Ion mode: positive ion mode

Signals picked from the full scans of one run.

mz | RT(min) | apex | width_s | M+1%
176.055 | 2.89 | 1.5e5 | 24 | -
775.148 | 2.89 | 1.4e5 | 36 | -
145.030 | 2.89 | 1.4e5 | 30 | -
375.072 | 2.89 | 1.1e5 | 39 | -
716.184 | 2.89 | 1.1e5 | 45 | -
229.154 | 2.89 | 1.0e5 | 85 | -
455.132 | 2.89 | 9.5e4 | 10 | -
142.050 | 2.89 | 8.5e4 | 30 | -
753.165 | 2.89 | 6.9e4 | 43 | -
528.174 | 2.89 | 6.7e4 | 13 | -
262.092 | 2.89 | 6.7e4 | 33 | -
259.092 | 2.89 | 6.4e4 | 13 | -
296.097 | 2.89 | 5.6e4 | 12 | -
178.071 | 2.92 | 3.0e5 | 40 | -
463.065 | 2.92 | 1.4e5 | 28 | -
514.157 | 2.92 | 1.2e5 | 13 | -
170.092 | 2.92 | 9.2e4 | 30 | -
496.147 | 2.92 | 6.9e4 | 12 | -
774.150 | 2.92 | 6.2e4 | 9 | -
748.211 | 2.92 | 4.8e4 | 10 | -
346.076 | 2.94 | 5.3e5 | 24 | 18
415.064 | 2.94 | 3.4e5 | 42 | -
405.131 | 2.94 | 1.1e5 | 9 | -
504.172 | 2.94 | 1.0e5 | 43 | -
111.055 | 2.94 | 6.3e4 | 28 | -
132.066 | 2.97 | 1.4e5 | 139 | -
167.093 | 2.97 | 1.1e5 | 22 | -
156.029 | 2.97 | 1.1e5 | 43 | -
624.030 | 2.99 | 4.1e5 | 18 | 29
250.941 | 2.99 | 3.3e5 | 21 | -
256.092 | 2.99 | 3.1e5 | 27 | -
194.886 | 2.99 | 2.9e5 | 19 | -
446.095 | 2.99 | 2.5e5 | 24 | -
162.009 | 2.99 | 2.4e5 | 43 | -
218.066 | 2.99 | 2.4e5 | 25 | -
448.094 | 2.99 | 1.8e5 | 24 | -
326.843 | 2.99 | 1.8e5 | 18 | -
328.050 | 2.99 | 1.3e5 | 15 | -
188.128 | 2.99 | 1.2e5 | 21 | -
205.051 | 2.99 | 1.2e5 | 34 | -
